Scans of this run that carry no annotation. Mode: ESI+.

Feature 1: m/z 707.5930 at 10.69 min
Product m/z|Height
691.4868|999
565.3428|564
563.5026|522
377.3161|499
692.4876|375
395.3268|339
378.3026|250
707.5924|245
564.5132|231
453.2221|126
566.3440|123
594.3881|123
590.5147|118
332.3052|102
579.3588|95
565.5173|87
704.5599|83
596.4149|81
294.2973|81
327.0832|78
360.3146|77
299.0645|68

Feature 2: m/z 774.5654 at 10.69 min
Product m/z|Height
633.5436|999
195.0032|944
634.5461|459
299.0689|195
770.5134|184
475.1833|181
576.5070|170
207.0655|165
429.0880|165
239.2336|160
229.0838|144
713.4545|143
193.0818|139
253.1569|131
604.5280|127
312.2609|126
629.5145|122
233.1674|119
705.5067|119
638.4858|114
305.2222|112
755.5328|112

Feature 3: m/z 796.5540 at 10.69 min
Product m/z|Height
796.5525|999
793.4944|265
792.4959|262
754.5097|250
475.1743|165
289.1815|164
763.5179|152
705.5048|149
345.2735|146
753.5198|128
195.0667|119
269.0537|117
498.2124|113
223.1115|111
506.2371|108
634.5392|107
181.1051|105
677.4719|105
569.7379|100
510.2262|96
765.9877|94
487.3208|91

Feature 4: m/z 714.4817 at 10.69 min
Product m/z|Height
577.5186|999
563.4973|98
239.2378|71
203.1072|56
308.3015|54
575.4998|54
282.2882|44
578.5201|38
176.1610|34
219.2142|32
681.5225|31
576.4993|30
280.2716|29
361.2596|26
177.1724|25
283.1108|24
479.1522|23
313.2805|23
413.2071|23
311.2714|22
551.5221|22
573.4900|22

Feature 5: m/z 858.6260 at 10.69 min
Product m/z|Height
311.1190|999
291.0840|447
309.0979|390
366.1703|320
792.4755|288
293.1089|257
265.1100|235
293.1737|230
265.2463|208
249.1228|206
191.0322|202
584.9044|202
769.2505|198
248.1372|192
213.1285|184
428.1690|167
576.5073|167
221.1097|163
354.1293|163
325.1997|161
623.4238|159
829.5748|157

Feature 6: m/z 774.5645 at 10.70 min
Product m/z|Height
633.5473|999
195.0035|721
634.5542|329
576.5176|239
635.5533|195
772.5892|137
772.5497|129
197.0114|124
353.3084|118
299.0632|107
598.4960|104
196.0034|103
265.0690|101
771.5004|98
339.1802|93
575.4992|91
604.5322|89
656.5753|88
518.3814|87
313.2962|85
618.1983|84
221.0836|83

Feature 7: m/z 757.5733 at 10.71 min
Product m/z|Height
757.5742|999
283.2621|352
603.5383|329
195.0021|322
450.3654|202
184.0735|200
439.2828|187
753.6849|183
290.2384|178
339.2017|175
235.2301|173
696.5748|172
343.1454|170
755.5511|170
646.4583|158
566.5147|153
347.2602|150
457.3355|147
446.2257|145
416.7505|140
754.6143|140
587.5958|138

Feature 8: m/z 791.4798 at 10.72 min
Product m/z|Height
791.4810|999
789.5255|518
788.5181|480
198.9754|323
789.6293|280
788.5734|189
368.2620|133
537.2455|129
787.6600|125
507.2737|106
487.2509|100
331.2170|95
461.3335|78
216.9859|77
441.2338|76
201.1684|76
293.1932|76
704.3802|75
251.0916|74
560.5110|74
295.2081|73
199.1066|72

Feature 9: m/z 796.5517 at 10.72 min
Product m/z|Height
796.5555|999
754.5049|182
792.4883|174
753.4993|119
191.0337|111
321.0052|109
264.0221|108
217.0882|99
235.0442|96
287.0925|96
574.4772|96
624.5438|95
408.1967|94
655.5259|92
511.2545|88
641.4387|87
792.5378|84
523.4825|83
378.2332|82
609.4340|80
635.3234|80
792.2053|79

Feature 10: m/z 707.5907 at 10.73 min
Product m/z|Height
691.4827|999
563.4973|907
692.4868|757
564.5038|712
395.3214|700
377.3129|599
579.3609|414
707.5889|398
378.3231|391
474.3160|356
565.3331|328
482.2750|261
594.4025|257
359.2955|189
380.1992|189
418.2665|179
566.3390|177
595.3878|175
580.3568|173
433.0906|172
440.2052|170
379.2909|167

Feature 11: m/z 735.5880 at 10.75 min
Product m/z|Height
391.2603|999
279.1321|380
735.5837|278
392.2591|239
409.2720|204
521.3901|190
732.4163|152
522.4010|151
549.4886|123
651.5359|115
381.1991|101
234.1101|94
280.1506|88
251.1406|76
449.2605|75
540.4078|75
297.1392|74
593.5050|74
623.4548|68
520.5809|67
578.5176|63
363.2603|61

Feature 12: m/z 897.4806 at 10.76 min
Product m/z|Height
563.2291|999
619.2896|580
675.3498|462
620.2940|447
711.2826|153
676.3507|148
564.2346|145
415.1751|138
767.3470|95
471.2285|87
823.4238|87
569.3271|86
621.2850|71
219.1715|63
676.3934|59
387.2520|56
824.4019|55
578.5069|53
731.4072|50
354.1805|46
386.1502|44
677.3423|43

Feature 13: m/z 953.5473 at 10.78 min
Product m/z|Height
619.2864|999
563.2308|906
564.2274|420
731.4139|385
675.3599|331
620.2909|264
732.4039|253
676.3477|148
471.2276|135
565.2411|128
733.4030|106
323.2853|93
549.3325|93
557.4064|93
227.1467|90
823.3997|85
527.2911|81
732.4575|71
950.7689|70
434.2859|67
677.3627|67
665.5823|66

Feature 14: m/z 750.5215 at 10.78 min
Product m/z|Height
691.4858|999
607.5286|499
692.4895|471
575.5026|379
577.5031|352
605.5422|329
453.2109|276
611.5047|260
566.3520|248
589.5388|239
179.0316|219
746.6663|219
604.5513|217
672.6106|180
280.2589|174
576.5096|170
611.3885|170
710.4696|166
196.0277|164
709.4683|160
675.3443|143
606.5402|141

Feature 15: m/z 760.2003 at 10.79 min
Product m/z|Height
575.5011|999
355.0730|860
757.5767|645
223.0640|582
299.0611|516
429.0880|440
357.0727|352
341.0274|336
359.0300|321
758.5756|285
356.0720|270
603.5211|270
225.0442|258
281.0488|256
360.0229|248
207.0274|240
255.2071|199
287.0222|199
371.0965|182
297.0867|176
226.0570|174
639.3967|168

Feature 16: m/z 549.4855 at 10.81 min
Product m/z|Height
305.1354|999
193.0149|515
306.1457|170
307.1388|138
375.9886|125
547.3367|105
547.4911|105
308.3135|89
175.1496|82
252.2705|80
531.4761|77
515.4020|67
549.4838|65
327.1775|64
430.2742|64
362.8654|58
546.4911|58
546.5809|58
307.6778|50
469.5345|32

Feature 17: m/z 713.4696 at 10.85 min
Product m/z|Height
713.4678|999
551.5031|154
575.4935|150
284.2698|147
194.9982|120
605.4363|85
235.1290|83
603.5345|75
365.3780|73
355.0491|70
589.4736|70
693.5050|65
571.4656|63
549.5720|62
613.5021|61
395.2523|59
612.4542|58
591.4893|54
639.4649|54
692.5064|53
647.4538|52
283.2803|51

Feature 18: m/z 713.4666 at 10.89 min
Product m/z|Height
713.4673|999
577.5214|217
552.5138|105
239.2442|80
195.0070|76
365.1448|74
243.0248|72
575.5162|71
460.3058|71
345.1956|68
632.4883|67
454.2277|66
693.5009|66
309.2724|61
711.3866|61
710.7469|58
669.5237|55
504.3256|51
612.4315|51
429.2536|51
551.5045|51
355.2838|49

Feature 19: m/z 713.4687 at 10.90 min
Product m/z|Height
713.4684|999
577.5167|155
573.4877|112
523.4790|103
693.4926|80
575.4933|76
710.3752|55
551.4995|55
298.2255|52
576.4928|50
215.0547|48
283.2659|47
264.1186|45
183.1035|42
250.1917|39
440.2045|38
256.0603|38
291.2173|37
572.4727|37
711.5345|37
574.4728|36
709.4986|35

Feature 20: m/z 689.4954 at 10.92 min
Product m/z|Height
689.5000|999
577.3680|224
551.5067|174
565.3414|119
578.3719|69
576.5013|68
253.1095|63
439.2059|62
453.2148|61
579.3771|61
454.2166|57
465.2518|54
327.0746|51
339.2797|47
687.5661|47
550.4896|44
575.5071|42
466.2514|40
669.4229|39
241.0735|37
593.5528|37
590.5461|35

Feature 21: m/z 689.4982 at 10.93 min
Product m/z|Height
689.4973|999
577.3674|218
575.5044|118
578.3707|110
453.2259|110
241.0610|72
565.3542|72
687.4427|63
579.3773|57
551.5081|46
327.0799|45
686.4447|41
313.2671|41
239.0539|40
465.2431|38
687.5560|35
686.5270|33
686.6403|31
377.2423|30
223.0588|27
196.0876|26
214.1082|26

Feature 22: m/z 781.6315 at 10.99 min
Product m/z|Height
336.1436|999
246.1505|440
290.1397|372
292.1562|214
318.1306|188
337.1459|184
779.4786|128
308.1576|120
721.5386|113
218.1499|112
392.2128|110
244.1474|106
334.1278|100
779.5314|96
393.2173|94
247.1582|88
272.1272|88
306.1272|85
361.0406|79
319.1434|77
376.0723|76
325.1178|75

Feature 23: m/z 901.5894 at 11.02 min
Product m/z|Height
591.2590|999
592.2635|713
624.3098|373
901.5925|372
623.2819|349
870.5651|224
624.2762|211
643.9695|142
531.2458|141
559.2189|136
563.2612|129
138.8840|126
869.5490|117
323.1017|116
549.2503|116
334.0819|113
591.1491|110
868.5768|104
249.1104|100
576.2822|100
523.4701|91
767.4404|91

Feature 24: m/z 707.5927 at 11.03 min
Product m/z|Height
579.3594|999
691.4880|870
377.3142|663
705.5168|618
395.3307|498
563.4988|439
327.0805|420
453.2122|403
378.3131|328
565.3461|311
564.5000|278
359.3087|266
580.3562|250
704.5574|195
533.3813|191
328.0807|175
705.4402|150
379.2910|140
396.3220|128
240.8557|127
360.3236|124
566.5098|124

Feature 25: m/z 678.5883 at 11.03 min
Product m/z|Height
675.5637|999
395.3277|933
369.3109|534
413.3387|456
378.3037|425
676.5547|407
397.3400|362
359.3044|348
263.2454|337
335.3070|330
351.3020|314
377.3156|312
563.4939|305
352.2838|303
675.6523|255
495.2689|226
388.3299|206
676.6754|184
674.5521|176
675.4654|175
360.3033|172
552.3477|170

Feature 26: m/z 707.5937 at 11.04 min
Product m/z|Height
579.3583|999
377.3232|584
395.3235|538
707.5841|531
705.5063|489
563.5026|450
580.3615|393
453.2169|378
565.3533|360
691.4791|357
564.5032|344
454.2194|286
378.2964|273
566.3532|272
704.5629|250
692.4916|243
593.4180|209
263.2328|196
705.4429|168
440.1924|134
221.1572|131
611.5034|127

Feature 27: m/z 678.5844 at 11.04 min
Product m/z|Height
377.3141|999
675.5538|895
378.3170|790
351.2966|511
395.3219|448
369.3100|433
359.3052|431
676.5569|337
678.5793|311
397.3408|293
495.2603|284
237.2148|273
379.2973|244
413.3360|229
659.5712|227
488.4196|217
374.2613|207
676.5150|191
498.0206|187
676.6740|187
368.2308|182
306.2776|171

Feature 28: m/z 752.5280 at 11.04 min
Product m/z|Height
709.3771|999
710.3764|511
563.5047|441
711.3942|331
691.4930|251
712.3918|190
195.0003|170
589.5355|156
564.5021|152
561.4877|151
749.6735|133
696.5248|131
709.4698|129
607.5139|127
612.4926|124
565.5051|117
393.1461|113
611.4858|112
749.5406|101
695.5190|99
275.1403|98
237.2194|97

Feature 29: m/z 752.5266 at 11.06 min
Product m/z|Height
711.3763|999
709.3820|687
563.4937|412
408.3110|319
695.5121|304
589.5251|299
710.3808|279
611.5047|242
697.4667|224
313.2751|215
611.6295|205
218.1352|202
564.5020|202
713.4619|195
296.1071|180
609.5525|160
391.2852|150
576.5073|150
749.6054|150
590.5167|145
637.1929|143
709.4926|138

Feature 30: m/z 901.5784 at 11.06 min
Product m/z|Height
591.2568|999
592.2629|587
623.2852|363
624.2759|235
593.2706|134
870.5555|120
864.6061|101
550.2908|99
610.2763|97
255.1557|93
553.9932|89
762.4993|88
194.9833|86
622.2776|85
884.5506|85
622.5034|79
616.4824|76
563.2703|73
813.5510|73
346.2823|72
613.4932|71
898.7018|71

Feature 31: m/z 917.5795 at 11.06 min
Product m/z|Height
639.2820|999
917.5778|692
579.2715|228
640.2896|165
552.2730|151
638.2797|125
580.2516|111
677.9620|107
607.2504|99
689.4579|89
187.0970|87
565.2442|86
791.5149|86
914.6545|80
915.6898|78
885.5686|75
217.1014|74
328.1326|72
619.5323|71
734.5106|71
536.2194|67
765.4921|67

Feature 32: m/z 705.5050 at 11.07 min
Product m/z|Height
395.3258|999
705.5073|914
579.3553|867
563.5035|769
453.2173|726
377.3148|714
327.0806|559
454.2169|551
580.3575|535
564.5016|456
565.3435|436
691.4752|433
263.2301|391
378.2987|374
703.5239|366
589.4807|310
703.5679|285
413.3380|216
355.0659|202
359.3147|199
703.6939|181
260.2044|178

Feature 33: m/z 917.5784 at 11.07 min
Product m/z|Height
917.5800|999
639.2818|768
640.2847|442
579.2576|340
580.2758|220
885.5427|126
858.5519|91
915.6426|79
641.2361|72
589.2444|69
593.2672|66
196.0084|65
839.5870|63
881.4805|63
915.6918|63
635.0634|62
471.7739|61
553.2653|55
799.5667|54
607.2820|53
781.6190|53
565.2488|51

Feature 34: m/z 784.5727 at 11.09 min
Product m/z|Height
784.5671|999
195.0047|865
290.2094|449
782.1942|426
309.2786|382
233.1722|258
280.0920|250
506.2651|240
299.1034|237
443.2542|237
463.2086|230
728.4867|225
601.4515|222
611.4979|222
502.2731|219
199.0319|214
239.1826|214
327.0775|212
337.1507|212
502.3190|212
728.5416|209
336.1476|206

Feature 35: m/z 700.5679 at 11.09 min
Product m/z|Height
700.5730|999
563.5045|855
585.4775|835
261.1906|627
359.0242|612
697.4994|551
325.2037|509
599.4978|486
209.1135|403
255.0789|376
697.5512|364
413.2739|342
577.5131|342
623.4728|342
430.0891|338
237.2128|327
698.4474|327
253.1767|319
564.4977|319
329.1698|312
698.5856|308
685.4662|304

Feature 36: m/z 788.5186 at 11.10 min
Product m/z|Height
788.5215|999
786.5845|721
198.9730|380
506.2759|188
785.5657|188
509.2140|109
678.4689|93
507.3250|90
784.5545|80
386.2453|79
679.4443|79
784.6078|79
719.4551|74
757.6920|74
409.2366|71
436.1862|71
727.4797|69
749.6144|69
253.0729|67
575.5110|66
453.3047|65
173.0594|64

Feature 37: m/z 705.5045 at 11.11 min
Product m/z|Height
579.3583|999
453.2215|682
563.5018|528
703.5663|475
377.3115|454
580.3677|349
359.3030|304
589.4800|290
357.0693|279
589.5138|245
327.0721|243
565.4995|225
565.3352|218
395.3253|203
360.0292|202
611.4987|199
645.4952|185
251.0463|175
701.6704|164
590.4775|163
463.2783|154
702.7326|150

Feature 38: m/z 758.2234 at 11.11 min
Product m/z|Height
299.0621|999
195.0035|734
359.0255|702
355.0678|531
415.0353|516
281.0541|382
225.0446|351
221.0867|300
361.0315|293
360.0291|290
197.0808|258
429.0919|258
341.0271|257
300.0624|256
430.0963|227
563.5040|199
343.0181|184
344.9693|178
240.0978|177
239.1026|161
313.2685|154
345.9744|153

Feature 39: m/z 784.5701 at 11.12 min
Product m/z|Height
727.4918|999
195.0063|949
728.4918|666
214.1663|516
207.0333|472
388.2696|466
256.1595|461
377.3246|461
589.5175|450
283.2720|444
427.2507|439
729.5290|439
291.2621|416
428.3048|411
181.9911|405
533.2413|394
307.2654|389
782.7280|389
559.5099|383
657.7293|383
359.0636|372
643.5339|372

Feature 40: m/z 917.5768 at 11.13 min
Product m/z|Height
917.5843|999
639.2787|768
640.2823|388
579.2608|339
607.2495|124
638.2737|92
581.2665|89
800.5464|88
799.5555|82
844.5586|62
857.5585|61
642.2823|55
503.2323|49
565.2391|48
885.5690|48
580.2786|46
688.5325|45
552.2721|45
641.2876|44
580.2479|44
860.5735|44
858.5804|40

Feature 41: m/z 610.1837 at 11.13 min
Product m/z|Height
355.0695|999
299.0619|679
356.0730|668
285.0089|520
239.0946|483
419.9904|280
344.9798|260
303.0174|217
415.0322|215
333.1949|214
267.0038|186
301.0542|164
357.0685|163
281.0516|161
373.0785|142
222.0810|138
402.9792|138
608.5200|130
240.0926|126
225.0379|122
607.5081|122
241.0998|121

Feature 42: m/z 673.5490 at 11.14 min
Product m/z|Height
673.5471|999
559.4774|107
391.2980|73
655.5353|72
656.5236|59
657.5234|55
413.3362|41
395.3222|40
560.4714|39
575.4995|31
294.1467|30
377.3207|28
671.5021|26
373.2773|25
392.2953|24
671.4147|24
671.6047|23
367.0163|23
561.4760|19
563.4843|19
670.6376|19
550.4922|17

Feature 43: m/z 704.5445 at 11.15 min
Product m/z|Height
322.1627|999
286.1464|985
453.2223|736
579.3651|729
434.2907|687
350.1578|655
304.1529|626
462.2835|469
580.3641|370
395.3270|321
327.0731|317
546.4108|306
435.2911|301
377.3191|277
391.2941|273
305.1528|271
246.1184|221
563.5001|202
227.0180|197
258.1523|194
226.1204|187
251.2395|187

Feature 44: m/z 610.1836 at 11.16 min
Product m/z|Height
355.0699|999
285.0096|571
299.0608|550
356.0712|440
239.0948|343
266.9998|193
418.9943|186
281.0512|172
400.9850|165
344.9744|146
357.0642|135
268.9785|112
303.0174|106
415.0326|98
221.0851|93
300.0642|83
286.0074|79
282.0504|74
419.9911|73
225.0431|73
326.9665|70
301.0589|65

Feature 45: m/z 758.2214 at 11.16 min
Product m/z|Height
299.0616|999
359.0276|500
415.0379|433
281.0507|293
355.0669|261
341.0164|244
300.0644|217
239.0941|214
417.0387|163
225.0443|156
357.0659|145
195.0034|141
360.0301|127
285.0130|116
342.0162|101
429.0829|87
416.0346|85
503.1056|85
563.5038|82
221.0794|77
344.9787|76
431.0987|75

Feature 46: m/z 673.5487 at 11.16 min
Product m/z|Height
673.5486|999
559.4633|170
655.5408|78
391.2939|73
560.4671|51
656.5258|50
377.3134|29
657.5389|28
378.2897|26
395.3293|25
395.3602|23
606.5389|21
397.3418|20
374.2556|19
297.2835|19
518.3630|17
446.9633|17
575.4930|17
551.5180|16
577.5201|16
576.4933|16
177.1328|15

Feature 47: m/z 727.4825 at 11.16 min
Product m/z|Height
727.4815|999
706.4971|59
589.5214|58
725.4645|56
580.3645|47
585.4914|38
454.2220|35
695.5306|29
707.5115|29
235.1042|23
563.5143|22
433.3123|20
708.4946|19
250.1111|19
522.3480|17
304.1583|17
581.3524|16
319.1220|16
316.1589|16
286.1425|15
252.0202|15
294.2834|14

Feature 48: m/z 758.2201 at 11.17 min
Product m/z|Height
299.0618|999
359.0295|520
415.0369|432
355.0718|300
281.0493|299
341.0149|279
429.0849|225
195.0023|218
239.0940|207
300.0614|207
225.0431|176
301.0575|165
416.0344|132
221.0824|131
417.0400|116
344.9742|112
343.0128|107
356.0715|106
240.0977|102
342.0196|97
360.0304|95
357.0691|94

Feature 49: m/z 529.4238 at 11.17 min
Product m/z|Height
497.3950|999
529.4222|957
498.3895|246
297.0701|71
464.9833|64
504.9715|60
499.3893|49
511.2285|48
497.7955|47
501.0175|43
253.0278|41
469.4187|39
515.4056|33
498.0131|29

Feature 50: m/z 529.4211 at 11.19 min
Product m/z|Height
529.4191|999
497.3918|507
498.3921|239
314.2129|114
168.0026|107
338.2664|98
365.3354|81
497.6091|74
499.3974|66
501.5613|62

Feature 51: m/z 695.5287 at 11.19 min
Product m/z|Height
695.5308|999
597.4802|464
575.5001|297
413.2737|257
551.5092|157
396.3378|153
585.4850|138
693.6187|118
598.5060|108
599.5006|107
305.0934|103
692.5375|103
191.1466|101
443.6529|96
365.3180|91
693.5104|88
311.2971|84
377.3116|84
578.5170|84
613.3960|84
253.0695|83
693.0178|83

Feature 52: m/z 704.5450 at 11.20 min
Product m/z|Height
322.1624|999
304.1542|792
350.1610|741
434.2885|629
579.3611|550
286.1443|537
462.2867|499
453.2188|409
704.5425|362
580.3583|329
351.1644|239
563.5010|213
377.3224|188
245.1154|177
435.2904|158
368.1731|143
574.4079|142
395.3266|140
276.1564|136
463.2836|134
323.1667|133
287.1553|123

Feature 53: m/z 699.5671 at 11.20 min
Product m/z|Height
699.5616|999
696.5353|369
577.5199|242
207.0637|235
261.1845|231
209.0878|201
299.0609|200
355.0708|187
350.1687|172
417.3003|169
599.4996|165
254.0709|159
413.2731|159
322.1776|146
685.5529|145
425.4079|142
266.1729|135
235.0691|134
379.3373|134
225.1605|129
429.2807|127
399.3352|117

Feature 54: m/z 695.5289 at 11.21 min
Product m/z|Height
695.5294|999
575.5059|384
413.2757|298
693.5972|215
692.5119|125
379.3322|125
598.5001|125
414.2964|120
597.4828|115
235.0598|107
693.7039|101
600.5166|87
246.2304|82
339.2411|82
237.1413|81
585.4827|79
378.3127|76
253.1782|75
413.3279|75
271.0546|74
576.5093|72
555.4195|66

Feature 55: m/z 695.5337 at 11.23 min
Product m/z|Height
695.5275|999
575.5082|144
395.3258|138
597.5092|136
253.0718|112
693.5996|105
600.5110|85
360.3102|83
585.4836|83
352.2413|77
590.3555|77
563.3319|75
551.5103|73
239.2329|70
167.0749|68
573.2643|68
205.1980|67
209.0859|67
203.1384|65
421.4312|65
598.4936|62
332.3264|60

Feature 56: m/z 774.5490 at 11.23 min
Product m/z|Height
195.0045|999
355.0727|476
577.5098|336
771.5027|227
225.0457|192
185.9884|165
479.3096|161
633.5372|160
739.4244|160
759.4600|155
197.0146|145
634.5572|139
483.2235|135
201.1259|134
651.4838|130
534.3325|129
646.4814|127
196.0094|125
363.9489|125
356.0598|122
408.2202|119
285.0024|117

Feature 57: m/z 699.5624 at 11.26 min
Product m/z|Height
699.5586|999
696.5316|437
277.2506|249
585.4829|234
414.2696|215
417.3354|213
224.1277|207
295.2086|187
578.5047|185
321.2603|180
655.9152|180
575.5184|166
656.4732|164
238.0824|160
352.2436|155
286.0140|153
696.4806|151
344.3262|145
355.2309|145
408.3054|145
589.4837|145
279.2633|143

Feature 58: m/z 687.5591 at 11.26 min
Product m/z|Height
685.4380|999
687.5547|486
436.2879|215
549.4957|206
542.2382|196
197.0809|192
281.0542|181
341.2832|179
684.6264|175
575.5194|171
488.2757|167
669.5532|131
469.1635|127
226.0237|106
564.5029|104
541.3829|102
586.4786|102
307.2628|100
575.4483|100
685.6750|90
397.3695|85
545.3751|83

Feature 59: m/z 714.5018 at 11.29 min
Product m/z|Height
577.5169|999
712.5075|219
551.4951|190
592.5634|152
464.1976|134
578.5229|134
550.4924|124
577.7261|124
381.3180|123
476.3760|121
613.5101|116
185.1300|113
299.0551|106
573.4625|106
549.4702|101
526.9947|98
574.4849|96
294.1851|91
571.4722|91
493.3915|89
291.2079|86
308.2927|86

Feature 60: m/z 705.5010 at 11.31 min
Product m/z|Height
579.3585|999
705.4941|729
453.2180|662
580.3651|513
327.0808|307
685.4443|241
454.2132|200
395.3294|190
703.5651|179
495.2659|176
378.3087|150
551.3196|141
581.3619|137
350.1650|117
686.4328|108
377.3094|101
607.4036|95
563.5082|94
699.4893|89
295.0392|85
455.2240|80
302.1815|79

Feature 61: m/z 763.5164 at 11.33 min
Product m/z|Height
575.5017|999
625.5218|904
705.4980|770
603.5396|479
579.3572|339
198.9674|329
706.4980|311
576.5158|245
724.5002|225
611.4956|223
237.2229|208
580.3641|203
723.4969|189
663.4559|185
590.5225|182
339.2917|172
665.3372|134
577.5093|132
604.5342|126
666.3242|126
503.3128|119
552.3445|119

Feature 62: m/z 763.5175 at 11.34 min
Product m/z|Height
575.5023|999
625.5248|457
705.4988|434
576.5046|424
603.5331|422
644.5255|414
580.3632|379
453.2198|369
664.3297|319
706.5029|279
551.3297|263
604.5404|229
626.5165|220
607.3837|203
723.4833|195
625.5828|190
579.3564|187
460.2649|167
299.2673|160
339.2828|160
565.3422|160
680.8918|160

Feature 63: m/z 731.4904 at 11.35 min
Product m/z|Height
728.4887|999
729.4888|480
727.4809|386
687.4376|332
686.4432|297
551.3283|168
607.3923|159
729.5746|134
589.5374|90
495.2726|75
688.4272|75
552.3289|73
695.5296|67
590.5259|63
712.5668|63
577.5159|60
236.1010|59
727.5489|59
696.5311|57
439.2072|57
318.1710|48
643.2593|47

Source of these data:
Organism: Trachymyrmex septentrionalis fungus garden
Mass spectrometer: maXis
Extract: dichloromethane/methanol
Material: fungus garden
Method: C18 reversed phase, ESI, maXis Q-TOF
Title: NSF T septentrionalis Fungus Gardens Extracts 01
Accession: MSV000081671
